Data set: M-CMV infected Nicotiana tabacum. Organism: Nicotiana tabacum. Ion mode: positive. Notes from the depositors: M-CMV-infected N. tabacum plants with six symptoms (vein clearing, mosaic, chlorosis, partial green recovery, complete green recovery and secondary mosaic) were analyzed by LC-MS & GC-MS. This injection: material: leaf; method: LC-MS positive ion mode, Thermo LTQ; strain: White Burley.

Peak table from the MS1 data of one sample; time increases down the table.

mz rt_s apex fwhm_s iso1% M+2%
940.1 337 8.2e3 4 - -
292.3 338 4.6e4 2 17 24
336.4 338 2.8e4 2 - -
297.3 338 2.3e4 2 - -
829.8 338 2.0e4 4 - -
385.5 338 1.7e4 2 - -
429.6 338 1.6e4 4 - -
90.2 338 1.4e4 3 - -
335.4 338 1.1e4 7 - -
166.3 338 9.5e3 5 - -
999.3 338 9.2e3 8 - -
799.5 338 2.6e4 3 - -
991.9 338 2.5e4 3 69 -
875.8 338 1.8e4 10 - -
724.8 338 8.9e3 4 - -
989.9 339 1.4e4 3 - -
657.8 339 9.9e3 3 65 -
967.8 339 8.8e3 6 - -
613.7 339 3.5e4 4 - -
270.4 339 3.3e4 2 - -
726.6 339 2.0e4 3 - -
330.4 339 1.8e4 6 - -
355.4 339 1.2e4 7 - -
743.7 340 4.4e4 3 56 -
443.6 340 4.3e4 3 - -
427.4 340 3.2e4 3 35 -
95.5 340 2.2e4 6 - -
655.7 340 1.6e4 2 - -
654.6 340 1.3e4 3 - -
668.9 340 1.2e4 7 - -
346.2 340 2.8e4 8 - -
449.6 340 2.5e4 3 - -
935.0 340 1.0e4 11 - -
951.6 340 9.8e3 2 - -
347.4 341 1.6e4 3 - -
985.9 341 1.3e4 3 - -
339.4 341 1.1e4 4 - -
431.6 341 1.1e4 7 - -
394.4 341 1.0e4 5 - -
787.8 341 3.1e4 10 - -
323.4 341 2.6e4 3 - -
350.4 341 2.0e4 4 - -
652.1 341 1.9e4 4 - -
794.6 341 1.3e4 5 - -
747.8 341 1.0e4 10 - -
776.1 341 9.8e3 8 - -
583.7 341 8.7e3 11 - -
799.8 341 3.3e4 4 - -
413.5 341 2.0e4 3 38 27
913.0 341 1.5e4 3 - -
658.0 341 1.3e4 6 - -
628.3 341 1.1e4 3 - -
990.8 341 9.3e3 4 - -
585.9 341 9.2e3 4 - -
858.8 341 9.1e3 10 - -
760.5 341 8.8e3 11 - -
321.4 341 8.6e3 9 - -
929.4 341 8.4e3 8 - -
631.4 341 8.4e3 3 - -
895.7 342 4.0e4 10 - -
772.0 342 3.6e4 5 - -
295.0 342 2.1e4 3 - -
768.6 342 2.0e4 11 - -
272.4 342 2.0e4 4 - -
792.4 342 1.9e4 3 74 -
904.4 342 1.5e4 3 - -
381.5 342 1.4e4 3 - -
929.8 342 1.3e4 4 - -
867.0 342 1.3e4 6 67 -
684.7 342 1.1e4 3 - -
942.7 342 9.2e3 8 - -
403.5 342 9.0e3 4 - -
567.5 342 8.8e3 10 - -
95.9 342 4.5e4 5 - -
300.4 342 3.6e4 2 - -
322.5 342 2.2e4 3 - -
833.5 342 2.2e4 3 - -
669.8 342 1.5e4 3 59 -
903.3 342 1.5e4 4 - -
584.8 342 1.4e4 2 - -
837.7 342 1.4e4 8 - -
376.5 342 1.2e4 2 - -
324.4 342 1.2e4 4 - -
855.9 342 1.1e4 6 - -
663.9 342 1.1e4 3 - -
777.1 342 1.1e4 5 - -
936.1 342 8.8e3 6 - -
600.6 343 3.1e4 3 - -
882.9 343 1.5e4 5 - -
599.6 343 1.5e4 6 - -
876.8 343 1.1e4 5 - -
189.2 343 1.1e4 5 - -
931.6 343 1.0e4 4 - -
691.4 343 9.6e3 5 - -
860.9 343 9.4e3 6 - -
305.3 343 2.9e4 5 - -
877.9 343 2.0e4 4 - -
880.2 343 2.0e4 9 - -
623.7 343 1.4e4 3 59 -
641.8 343 1.3e4 13 - -
903.8 343 1.3e4 5 - -
676.9 343 1.2e4 4 - -
920.6 343 1.0e4 2 - -
897.9 343 9.4e3 4 - -
465.6 343 8.5e3 4 - -
824.6 344 2.5e4 10 - -
756.2 344 1.9e4 4 - -
334.2 344 1.5e4 3 - -
233.3 344 1.4e4 3 - -
914.4 344 1.3e4 3 - -
930.8 344 8.4e3 7 - -
657.7 344 8.1e3 4 - -
702.6 344 4.6e4 4 27 27
357.5 344 3.5e4 2 29 -
825.8 344 3.0e4 4 66 -
317.3 344 2.3e4 2 - -
568.1 344 2.0e4 4 - -
616.5 344 9.0e3 6 - -
569.9 344 8.9e3 2 47 -
993.9 344 8.2e3 6 - -
834.4 344 4.3e4 6 57 -
699.1 344 2.1e4 4 - -
983.1 344 1.4e4 9 66 -
783.7 345 4.6e4 5 - -
975.7 345 3.2e4 4 67 -
971.8 345 1.6e4 2 - -
815.7 345 1.1e4 4 78 -
174.2 345 8.2e3 6 - -
881.0 345 1.6e4 6 - -
976.5 345 1.6e4 4 - -
611.5 345 1.4e4 4 - -
160.3 345 1.3e4 14 - -
299.3 345 8.1e3 7 - -
617.8 346 1.8e4 7 45 -
634.6 346 1.7e4 2 - -
946.6 346 1.6e4 4 87 -
882.6 346 1.3e4 4 - -
929.9 346 1.0e4 3 - -
313.4 346 4.5e4 2 28 -
908.6 346 3.3e4 5 - -
612.5 346 3.3e4 9 - -
629.9 346 3.0e4 4 - -
489.1 346 2.3e4 2 - -
912.6 346 2.2e4 3 - -
633.8 346 2.0e4 2 - -
794.0 346 1.9e4 2 - -
369.4 346 1.7e4 4 - -
750.8 346 1.7e4 7 - -
925.9 346 1.6e4 11 - -
593.5 346 1.4e4 6 - -
668.5 346 1.3e4 2 - -
551.5 346 1.2e4 4 - -
815.1 346 1.2e4 2 - -
624.9 346 1.1e4 3 - -
588.6 346 8.8e3 3 - -
948.5 347 2.8e4 3 51 -
838.6 347 1.1e4 6 - -
866.5 347 9.9e3 6 - -
705.2 347 9.5e3 3 - -
568.6 347 9.0e3 5 - -
797.6 347 4.6e4 3 - -
614.5 347 3.6e4 5 56 -
766.4 347 2.3e4 2 - -
953.1 347 1.9e4 1 - -
823.8 347 1.8e4 4 - -
844.8 347 1.7e4 4 - -
792.7 347 1.5e4 4 - -
619.1 347 1.3e4 3 - -
504.5 347 1.1e4 3 - -
346.4 347 1.0e4 2 - -
951.2 347 9.5e3 6 - -
662.8 347 8.1e3 3 - -
979.9 347 5.1e4 6 48 -
796.6 347 4.3e4 6 - -
974.8 347 2.5e4 4 - -
973.8 347 2.3e4 4 - -
600.6 347 2.2e4 2 - -
699.0 347 1.6e4 3 - -
619.9 347 1.5e4 7 - -
822.0 347 1.5e4 2 - -
363.2 347 1.2e4 7 - -
270.3 347 9.0e3 4 - -
875.6 347 8.5e3 4 - -
825.5 347 8.2e3 3 - -
827.8 348 3.3e4 3 - -
228.2 348 3.1e4 2 27 -
845.8 348 2.2e4 9 - -
997.7 348 1.8e4 4 59 -
369.6 348 1.4e4 3 - -
761.1 348 1.0e4 8 - -
158.3 348 8.6e3 4 - -
384.3 348 8.5e3 3 - -
860.0 348 8.2e3 6 - -
379.5 348 2.3e4 4 - -
845.3 348 1.8e4 6 - -
743.6 348 1.3e4 7 - -
584.7 348 1.2e4 4 - -
375.3 348 1.1e4 3 - -
969.7 348 1.0e4 5 - -
609.8 349 3.2e4 3 51 -
